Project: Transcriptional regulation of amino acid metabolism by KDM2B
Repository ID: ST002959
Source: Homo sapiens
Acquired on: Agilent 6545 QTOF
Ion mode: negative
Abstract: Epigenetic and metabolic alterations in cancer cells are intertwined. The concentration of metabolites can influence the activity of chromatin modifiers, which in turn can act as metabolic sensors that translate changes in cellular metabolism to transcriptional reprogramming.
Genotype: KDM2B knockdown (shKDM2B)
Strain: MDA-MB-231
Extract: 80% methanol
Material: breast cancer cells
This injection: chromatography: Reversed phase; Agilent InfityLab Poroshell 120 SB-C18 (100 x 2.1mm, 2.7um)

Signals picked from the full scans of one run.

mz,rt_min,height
723.429,10.89,1.0e5
941.441,10.89,7.2e4
310.002,10.89,3.6e4
222.999,10.90,1.1e5
298.996,10.90,6.3e4
319.002,10.91,1.2e5
821.419,10.91,8.5e4
259.155,10.91,7.0e4
284.997,10.91,5.4e4
409.014,10.91,3.7e4
355.021,10.92,3.2e5
399.009,10.93,1.2e5
215.041,10.93,3.4e4
333.092,10.94,3.0e5
254.031,10.94,1.7e5
490.088,10.94,1.4e5
192.048,10.94,1.2e5
353.005,10.94,8.7e4
242.985,10.94,8.6e4
909.229,10.94,7.2e4
538.064,10.94,5.9e4
343.003,10.94,5.3e4
512.069,10.94,4.4e4
171.102,10.94,4.4e4
459.047,10.94,4.0e4
522.101,10.94,3.7e4
320.998,10.95,1.1e5
376.134,10.95,1.1e5
365.024,10.95,1.0e5
384.994,10.95,6.6e4
508.032,10.95,4.0e4
526.166,10.97,1.5e5
255.026,10.97,1.3e5
300.992,10.97,9.3e4
317.007,10.97,6.7e4
377.044,10.97,4.1e4
423.124,10.98,1.0e5
285.017,10.98,6.8e4
465.019,10.98,3.7e4
246.981,10.99,1.7e5
313.012,10.99,7.2e4
292.987,10.99,6.9e4
459.011,10.99,4.7e4
224.071,10.99,4.1e4
287.013,11.00,7.9e4
252.989,11.00,5.8e4
206.017,11.00,4.4e4
207.018,11.00,3.7e4
346.057,11.00,3.5e4
310.997,11.01,1.1e5
228.990,11.01,6.5e4
356.024,11.01,3.9e4
409.050,11.01,3.6e4
768.855,11.03,6.6e4
259.119,11.03,4.2e4
395.035,11.06,6.4e4
268.985,11.06,6.1e4
357.102,11.06,5.6e4
303.008,11.07,1.1e5
315.027,11.08,7.2e4
288.992,11.09,9.7e4
194.988,11.09,9.6e4
245.140,11.11,2.1e5
324.993,11.11,9.8e4
224.994,11.11,8.6e4
423.124,11.11,7.9e4
333.019,11.11,1.3e5
413.026,11.11,9.0e4
287.140,11.11,4.9e4
511.256,11.11,4.1e4
206.049,11.11,3.7e4
243.160,11.13,6.3e4
259.155,11.14,7.7e4
200.997,11.14,4.2e4
315.008,11.15,6.5e4
207.102,11.15,4.8e4
407.035,11.15,4.4e4
206.016,11.15,4.2e4
342.007,11.15,3.9e4
227.128,11.16,8.9e4
1154.212,11.16,8.9e4
347.033,11.17,7.2e4
461.007,11.17,3.6e4
320.998,11.18,1.0e5
459.048,11.18,5.5e4
294.982,11.19,2.8e5
271.156,11.19,5.7e4
273.135,11.20,1.1e5
409.014,11.20,4.2e4
345.156,11.20,3.6e4
321.057,11.21,9.3e4
102.955,11.22,1.6e5
185.081,11.22,4.2e4
215.042,11.22,4.0e4
258.171,11.24,1.1e5
493.034,11.24,3.4e4
236.096,11.25,1.3e5
207.004,11.25,5.3e4
250.994,11.26,7.2e4
253.010,11.26,5.9e4
461.192,11.26,3.6e4
487.005,11.26,3.5e4
365.024,11.27,1.0e5
697.873,11.27,5.8e4
197.002,11.27,4.6e4
267.077,11.28,2.0e5
303.055,11.28,1.6e5
120.044,11.28,1.0e5
206.017,11.29,4.3e4
329.161,11.29,3.7e4
395.015,11.30,5.5e4
311.013,11.31,6.7e4
377.025,11.33,4.7e4
351.009,11.34,1.9e5
173.027,11.34,9.0e4
345.018,11.34,6.5e4
186.998,11.34,5.6e4
479.018,11.34,3.6e4
713.402,11.36,1.3e5
173.045,11.36,8.1e4
257.140,11.36,2.9e5
317.023,11.37,7.8e4
214.993,11.37,3.4e4
259.118,11.39,4.8e4
374.990,11.39,4.0e4
369.000,11.40,1.8e5
376.986,11.40,6.1e4
187.097,11.40,6.1e4
389.181,11.41,7.3e4
229.009,11.42,8.0e4
320.998,11.44,1.2e5
161.045,11.45,5.6e4
319.038,11.46,1.3e5
185.118,11.46,6.8e4
215.128,11.46,5.3e4
221.129,11.47,2.1e5
178.123,11.47,5.5e4
257.002,11.47,4.9e4
409.031,11.47,4.6e4
302.031,11.47,4.0e4
471.011,11.47,3.6e4
267.135,11.48,6.2e4
483.029,11.48,4.1e4
223.097,11.49,2.1e5
315.182,11.49,3.6e4
244.985,11.50,6.9e4
259.155,11.51,4.5e4
269.002,11.52,5.2e4
162.981,11.52,4.3e4
381.168,11.53,1.2e5
319.064,11.53,1.1e5
289.008,11.53,8.7e4
273.135,11.53,5.9e4
293.004,11.53,5.7e4
300.063,11.55,1.3e5
336.039,11.55,1.0e5
281.003,11.55,1.0e5
346.068,11.55,4.5e4
338.034,11.55,3.4e4
241.145,11.57,4.9e4
222.999,11.59,8.3e4
207.046,11.60,4.0e4
187.133,11.61,8.5e4
331.002,11.61,7.9e4
259.118,11.61,6.2e4
489.199,11.61,4.5e4
243.005,11.61,3.4e4
160.975,11.62,4.7e4
411.010,11.63,5.3e4
371.015,11.64,1.2e5
247.000,11.64,1.1e5
469.013,11.64,4.3e4
461.007,11.65,5.8e4
365.024,11.66,1.1e5
427.041,11.66,7.0e4
252.989,11.66,4.7e4
321.057,11.67,1.1e5
374.014,11.67,4.7e4
501.020,11.67,4.6e4
441.021,11.67,4.3e4
383.015,11.68,1.6e5
343.020,11.68,1.0e5
189.035,11.68,7.2e4
417.000,11.69,1.0e5
245.139,11.69,5.9e4
231.160,11.69,3.7e4
242.985,11.70,4.4e4
315.007,11.71,9.8e4
1034.553,11.71,7.8e4
272.187,11.71,3.7e4
268.985,11.72,9.8e4
487.005,11.72,3.5e4
537.039,11.72,3.3e4
317.023,11.74,8.7e4
289.166,11.78,6.9e4
214.993,11.78,5.5e4
206.017,11.78,5.0e4
228.990,11.79,4.5e4
387.026,11.80,2.6e5
445.032,11.80,9.8e4
